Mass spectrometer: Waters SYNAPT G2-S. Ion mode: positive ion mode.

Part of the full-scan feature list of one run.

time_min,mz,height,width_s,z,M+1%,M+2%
12.43,182.194,8.8e2,7,-,-,-
12.43,115.315,8.8e2,7,-,-,-
12.43,182.185,7.5e2,6,-,-,-
12.43,115.280,7.0e2,20,-,-,-
12.43,182.918,6.7e2,19,-,-,-
12.43,182.247,6.0e2,8,-,-,-
12.43,182.679,5.9e2,7,-,-,-
12.43,182.265,5.6e2,11,-,-,-
12.43,115.450,5.6e2,9,-,-,-
12.43,181.995,5.0e2,14,-,-,-
12.43,283.781,4.0e2,7,-,-,-
12.45,182.204,1.3e3,7,-,-,-
12.45,115.409,1.3e3,6,-,-,-
12.45,182.177,1.2e3,5,-,-,-
12.45,182.167,1.2e3,9,-,-,-
12.45,115.753,1.1e3,9,-,-,-
12.45,115.289,9.8e2,7,-,-,-
12.45,115.804,9.8e2,6,-,-,-
12.45,115.425,9.5e2,11,-,-,-
12.45,115.303,9.0e2,15,-,-,-
12.45,182.794,8.5e2,16,-,-,-
12.45,115.834,8.3e2,6,-,-,-
12.45,182.741,7.9e2,18,-,-,-
12.45,182.340,7.7e2,11,-,-,-
12.45,182.843,7.4e2,14,-,-,-
12.45,115.429,7.1e2,17,-,-,-
12.45,115.891,6.6e2,14,-,-,-
12.45,115.942,6.6e2,12,-,-,-
12.45,115.585,6.2e2,10,-,-,-
12.45,115.216,5.5e2,14,-,-,-
12.45,182.278,5.4e2,13,-,-,-
12.45,182.527,5.4e2,5,-,-,-
12.45,182.084,5.4e2,11,-,-,-
12.45,115.913,5.2e2,12,-,-,-
12.45,115.206,4.7e2,16,-,-,-
12.45,283.039,4.4e2,12,-,-,-
12.46,115.710,1.3e3,7,-,-,-
12.46,182.755,1.2e3,5,-,-,-
12.46,115.723,1.0e3,12,-,-,-
12.46,115.682,9.2e2,7,-,-,-
12.46,115.461,9.1e2,10,-,-,-
12.46,115.863,8.9e2,13,-,-,-
12.46,182.900,8.8e2,8,-,-,-
12.46,182.696,8.4e2,16,-,-,-
12.46,182.865,8.0e2,19,-,-,-
12.46,182.069,7.7e2,10,-,-,-
12.46,182.803,7.7e2,16,-,-,-
12.46,182.309,7.6e2,6,-,-,-
12.46,115.917,7.6e2,12,-,-,-
12.46,182.151,6.9e2,9,-,-,-
12.46,182.789,6.8e2,20,-,-,-
12.46,115.453,6.6e2,17,-,-,-
12.46,182.825,6.6e2,17,-,-,-
12.46,283.831,5.6e2,6,-,-,-
12.46,181.991,4.9e2,8,-,-,-
12.46,115.508,4.9e2,16,-,-,-
12.46,115.640,4.8e2,7,-,-,-
12.46,115.486,4.5e2,21,-,-,-
12.46,115.925,4.5e2,14,-,-,-
12.46,115.983,4.0e2,7,-,-,-
12.48,182.730,1.8e3,10,-,-,-
12.48,115.786,1.7e3,8,-,-,-
12.48,115.797,1.7e3,6,-,-,-
12.48,182.797,1.6e3,5,-,-,-
12.48,115.904,1.1e3,7,-,-,-
12.48,115.839,1.1e3,18,-,-,-
12.48,182.690,9.9e2,14,-,-,-
12.48,182.908,9.9e2,7,-,-,-
12.48,182.593,9.7e2,12,-,-,-
12.48,115.812,9.4e2,16,-,-,-
12.48,115.857,9.3e2,22,-,-,-
12.48,115.611,9.2e2,19,-,-,-
12.48,115.820,9.1e2,7,-,-,-
12.48,115.298,7.8e2,26,-,-,-
12.48,115.825,7.7e2,10,-,-,-
12.48,115.467,7.5e2,12,-,-,-
12.48,182.544,7.3e2,5,-,-,-
12.48,115.621,7.1e2,18,-,-,-
12.48,182.784,7.0e2,14,-,-,-
12.48,115.897,6.9e2,18,-,-,-
12.48,115.254,6.9e2,12,-,-,-
12.48,182.861,6.8e2,12,-,-,-
12.48,182.143,6.1e2,15,-,-,-
12.48,283.888,6.1e2,13,-,-,-
12.48,181.970,5.6e2,8,-,-,-
12.48,182.208,5.5e2,17,-,-,-
12.48,182.368,5.5e2,8,-,-,-
12.48,115.956,5.2e2,9,-,-,-
12.48,117.890,4.7e2,11,-,-,-
12.48,404.248,4.5e2,8,-,-,-
12.48,182.990,4.4e2,10,-,-,-
12.48,180.596,4.2e2,10,-,-,-
12.50,182.620,1.5e3,8,-,-,-
12.50,115.636,1.4e3,4,-,-,-
12.50,115.731,1.3e3,12,-,-,-
12.50,182.109,1.3e3,12,3,32,-
12.50,182.660,1.2e3,21,-,-,-
12.50,115.442,1.1e3,6,-,-,-
12.50,182.703,1.0e3,12,-,-,-
12.50,115.650,1.0e3,12,-,-,-
12.50,182.650,9.9e2,9,-,-,-
12.50,182.849,9.9e2,9,-,-,-
12.50,115.353,9.9e2,13,-,-,-
12.50,115.604,9.1e2,10,-,-,-
12.50,182.234,8.6e2,8,-,-,-
12.50,115.873,8.3e2,13,-,-,-
12.50,182.889,8.1e2,7,-,-,-
12.50,182.043,7.4e2,15,-,-,-
12.50,115.616,7.2e2,11,-,-,-
12.50,115.665,6.9e2,10,-,-,-
12.50,182.295,6.9e2,17,-,-,-
12.50,182.517,5.6e2,18,-,-,-
12.50,182.978,5.4e2,10,-,-,-
12.50,283.842,5.4e2,9,-,-,-
12.50,115.907,5.2e2,30,-,-,-
12.50,118.367,5.0e2,11,-,-,-
12.50,182.119,4.8e2,25,-,-,-
12.50,116.670,4.7e2,5,-,-,-
12.50,182.359,4.6e2,11,-,-,-
12.51,115.735,1.8e3,6,-,-,-
12.51,115.688,1.3e3,10,-,-,-
12.51,182.677,1.3e3,7,-,-,-
12.51,115.766,1.2e3,11,-,-,-
12.51,115.771,1.1e3,19,-,-,-
12.51,115.718,1.1e3,5,-,-,-
12.51,182.577,1.0e3,13,-,-,-
12.51,115.646,1.0e3,14,-,-,-
12.51,115.846,1.0e3,12,-,-,-
12.51,115.744,9.9e2,14,-,-,-
12.51,115.886,9.7e2,9,-,-,-
12.51,182.080,6.7e2,22,-,-,-
12.51,115.231,6.4e2,11,-,-,-
12.51,182.157,6.0e2,20,-,-,-
12.51,116.685,6.0e2,23,-,-,-
12.51,182.877,5.8e2,6,-,-,-
12.51,182.894,5.5e2,18,-,-,-
12.51,283.698,5.2e2,11,-,-,-
12.53,182.584,1.3e3,11,-,-,-
12.53,115.739,1.2e3,18,-,-,-
12.53,115.868,1.2e3,8,-,-,-
12.53,182.759,1.1e3,11,-,-,-
12.53,182.667,9.6e2,7,-,-,-
12.53,115.816,9.0e2,17,-,-,-
12.53,182.611,8.6e2,19,-,-,-
12.53,182.725,8.3e2,11,-,-,-
12.53,182.548,8.0e2,10,-,-,-
12.53,115.293,7.0e2,14,-,-,-
12.53,115.259,6.6e2,3,-,-,-
12.53,283.787,5.5e2,12,-,-,-
12.53,115.591,5.4e2,14,-,-,-
12.53,115.420,4.7e2,8,-,-,-
12.53,182.941,4.6e2,16,-,-,-
12.53,284.035,4.6e2,8,-,-,-
12.53,115.501,4.5e2,6,-,-,-
12.55,182.750,1.2e3,12,-,-,-
12.55,182.871,9.6e2,22,-,-,-
12.55,115.628,9.5e2,15,-,-,-
12.55,115.807,9.5e2,9,-,-,-
12.55,115.657,9.1e2,10,-,-,-
12.55,182.685,8.7e2,20,-,-,-
12.55,115.705,7.9e2,23,-,-,-
12.55,115.694,7.6e2,20,-,-,-
12.55,115.531,6.9e2,13,-,-,-
12.55,182.973,6.7e2,7,-,-,-
12.55,115.973,6.3e2,18,-,-,-
12.55,115.412,6.1e2,6,-,-,-
12.55,182.885,5.7e2,6,-,-,-
12.55,116.006,5.5e2,5,-,-,-
12.55,115.200,5.4e2,9,-,-,-
12.55,115.922,5.2e2,6,-,-,-
12.55,182.717,5.1e2,25,-,-,-
12.55,182.567,4.8e2,6,-,-,-
12.55,182.008,4.5e2,12,-,-,-
12.55,183.039,4.5e2,16,-,-,-
12.55,115.163,4.4e2,16,-,-,-
12.55,283.934,4.2e2,8,-,-,-
12.55,118.327,3.8e2,5,-,-,-
12.57,182.773,1.5e3,11,-,-,-
12.57,115.759,1.4e3,6,-,-,-
12.57,115.831,1.2e3,8,-,-,-
12.57,115.358,1.1e3,20,-,-,-
12.57,182.509,7.9e2,5,-,-,-
12.57,182.642,6.6e2,11,-,-,-
12.57,114.145,6.0e2,5,-,-,-
12.57,182.060,6.0e2,7,-,-,-
12.57,114.039,5.7e2,9,-,-,-
12.57,115.578,5.7e2,7,-,-,-
12.57,180.562,5.5e2,6,-,-,-
12.57,182.554,5.3e2,15,-,-,-
12.57,113.999,3.8e2,5,-,-,-
12.58,115.677,1.1e3,6,-,-,-
12.58,180.497,1.0e3,4,-,-,-
12.58,115.778,8.7e2,19,-,-,-
12.58,180.415,7.8e2,20,-,-,-
12.58,115.479,7.0e2,21,-,-,-
12.58,114.125,6.7e2,5,-,-,-
12.58,114.163,6.3e2,11,-,-,-
12.58,182.541,5.8e2,4,-,-,-
12.58,183.944,4.5e2,9,-,-,-
12.60,114.044,9.7e2,14,-,-,-
